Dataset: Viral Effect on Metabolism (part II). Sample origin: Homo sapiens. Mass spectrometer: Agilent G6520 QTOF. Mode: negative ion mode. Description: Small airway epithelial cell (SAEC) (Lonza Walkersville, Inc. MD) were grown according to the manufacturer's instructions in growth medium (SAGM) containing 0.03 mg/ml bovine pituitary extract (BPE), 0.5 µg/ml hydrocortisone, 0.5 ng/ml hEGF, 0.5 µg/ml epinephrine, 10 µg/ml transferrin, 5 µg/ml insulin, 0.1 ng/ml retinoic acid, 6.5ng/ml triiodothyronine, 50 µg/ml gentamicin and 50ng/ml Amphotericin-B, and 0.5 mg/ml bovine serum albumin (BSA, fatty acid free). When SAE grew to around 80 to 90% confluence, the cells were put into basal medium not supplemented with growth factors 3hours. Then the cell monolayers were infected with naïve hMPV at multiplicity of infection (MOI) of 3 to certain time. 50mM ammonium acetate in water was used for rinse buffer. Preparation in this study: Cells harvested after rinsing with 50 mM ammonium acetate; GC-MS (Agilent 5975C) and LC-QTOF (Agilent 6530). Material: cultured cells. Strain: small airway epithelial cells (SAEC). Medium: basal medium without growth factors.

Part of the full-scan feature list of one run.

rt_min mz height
24.91 592.330 1.2e3
24.94 404.983 1.2e3
24.96 288.911 1.8e3
24.96 254.904 1.1e3
24.97 196.907 2.0e3
24.97 134.973 1.8e3
24.97 450.305 1.4e3
24.97 334.141 1.1e3
25.01 286.101 1.5e3
25.02 313.986 1.2e3
25.02 346.015 1.2e3
25.02 357.998 1.1e3
25.04 391.250 1.5e3
25.06 339.031 1.9e3
25.07 351.094 1.6e3
25.07 341.024 1.3e3
25.11 263.102 1.2e3
25.14 397.864 2.4e3
25.16 272.033 1.2e3
25.19 383.119 1.1e3
25.21 456.831 1.5e3
25.21 291.104 1.3e3
25.21 341.023 1.2e3
25.21 117.000 1.1e3
25.24 372.867 1.3e3
25.26 288.910 1.5e3
25.26 195.034 1.3e3
25.26 337.234 1.1e3
25.27 390.965 2.0e3
25.27 263.039 2.0e3
25.27 404.983 1.3e3
25.29 297.027 1.2e3
25.31 625.391 1.1e3
25.36 307.013 1.5e3
25.36 254.905 1.4e3
25.36 121.130 1.3e3
25.37 334.144 1.4e3
25.37 365.239 1.2e3
25.37 232.178 1.1e3
25.41 351.096 1.6e3
25.42 430.834 1.8e3
25.44 361.191 1.1e3
25.46 261.127 1.3e3
25.47 262.074 1.4e3
25.49 180.999 1.1e3
25.52 463.289 1.5e3
25.52 489.288 1.2e3
25.54 332.000 1.1e3
25.57 253.217 1.2e3
25.59 225.076 1.4e3
25.59 112.987 1.2e3
25.59 273.026 1.1e3
25.61 354.856 1.4e3
25.61 191.022 1.2e3
25.62 291.102 1.5e3
25.66 297.030 1.3e3
25.67 312.900 2.0e3
25.67 448.987 1.3e3
25.67 353.857 1.2e3
25.69 255.021 1.7e3
25.74 263.103 1.2e3
25.76 254.909 1.3e3
25.77 463.295 1.5e3
25.77 318.148 1.3e3
25.79 365.232 1.3e3
25.79 262.078 1.1e3
25.81 168.965 1.7e3
25.81 372.867 1.2e3
25.81 198.997 1.2e3
25.81 462.281 1.1e3
25.82 195.036 1.8e3
25.82 288.913 1.5e3
25.86 220.067 1.3e3
25.89 286.099 1.6e3
25.91 365.237 1.2e3
25.91 364.889 1.2e3
25.92 196.910 1.7e3
25.92 489.296 1.2e3
25.97 371.866 1.2e3
25.99 287.046 1.7e3
26.01 272.033 1.4e3
26.01 297.029 1.3e3
26.04 608.380 1.6e3
26.04 592.331 1.1e3
26.07 307.016 1.4e3
26.07 583.339 1.2e3
26.09 412.824 2.0e3
26.09 339.032 1.8e3
26.09 286.102 1.3e3
26.12 311.902 2.3e3
26.12 291.100 1.3e3
26.14 327.015 1.5e3
26.14 225.074 1.3e3
26.14 565.323 1.1e3
26.17 288.909 1.5e3
26.17 114.927 1.3e3
26.21 196.907 1.8e3
26.21 448.987 1.2e3
26.21 346.015 1.1e3
26.21 446.275 1.1e3
26.24 176.933 1.9e3
26.24 341.024 1.1e3
26.26 313.988 1.3e3
26.26 254.906 1.2e3
26.26 262.074 1.1e3
26.27 263.040 1.9e3
26.27 288.910 1.5e3
26.27 270.936 1.3e3
26.29 448.270 1.3e3
26.31 448.266 1.7e3
26.36 176.933 1.8e3
26.39 327.015 1.6e3
26.39 337.235 1.3e3
26.39 369.096 1.2e3
26.39 261.057 1.2e3
26.42 287.045 1.5e3
26.42 180.996 1.3e3
26.42 404.984 1.2e3
26.44 259.922 1.7e3
26.44 445.288 1.4e3
26.46 592.332 1.5e3
26.46 346.018 1.1e3
26.47 590.353 1.1e3
26.49 489.286 1.5e3
26.49 610.349 1.5e3
26.49 254.909 1.4e3
26.51 434.975 1.4e3
26.52 462.279 1.4e3
26.52 253.217 1.1e3
26.54 474.282 1.3e3
26.54 345.080 1.2e3
26.57 781.472 2.0e3
26.57 273.027 1.2e3
26.57 377.190 1.2e3
26.59 307.013 2.2e3
26.59 286.099 2.0e3
26.59 610.355 1.4e3
26.61 168.966 1.8e3
26.62 929.546 1.6e3
26.62 274.054 1.3e3
26.64 291.102 1.9e3
26.69 389.260 1.4e3
26.69 637.366 1.1e3
26.71 262.075 2.2e3
26.71 504.319 1.4e3
26.72 345.090 1.4e3
26.76 571.240 2.1e3
26.76 195.035 1.8e3
26.76 627.361 1.7e3
26.76 783.440 1.3e3
26.76 424.271 1.3e3
26.76 356.998 1.2e3
26.76 254.141 1.1e3
26.77 313.237 1.7e3
26.77 441.287 1.4e3
26.77 636.362 1.4e3
26.77 618.360 1.2e3
26.79 511.291 2.2e3
26.79 235.112 1.9e3
26.79 313.241 1.5e3
26.79 798.494 1.3e3
26.79 589.355 1.2e3
26.81 278.156 1.9e3
26.81 663.345 1.6e3
26.81 431.276 1.6e3
26.81 294.984 1.6e3
26.81 539.309 1.4e3
26.81 466.313 1.2e3
26.81 501.283 1.1e3
26.82 537.335 2.0e3
26.82 451.309 2.0e3
26.82 291.215 1.9e3
26.82 273.241 1.4e3
26.82 525.316 1.3e3
26.82 655.380 1.3e3
26.82 529.287 1.2e3
26.82 597.364 1.2e3
26.82 541.283 1.1e3
26.84 490.307 2.4e3
26.84 446.276 2.0e3
26.84 699.427 1.8e3
26.84 626.384 1.8e3
26.84 431.270 1.8e3
26.84 444.255 1.7e3
26.84 627.368 1.6e3
26.84 350.112 1.3e3
26.84 425.281 1.3e3
26.84 344.279 1.3e3
26.84 631.382 1.2e3
26.84 373.226 1.1e3
26.84 759.400 1.1e3
26.86 406.249 2.4e3
26.86 617.365 2.0e3
26.86 502.334 1.9e3
26.86 317.232 1.6e3
26.86 438.967 1.6e3
26.86 130.996 1.5e3
26.86 366.231 1.5e3
26.86 217.103 1.4e3
26.86 633.389 1.3e3
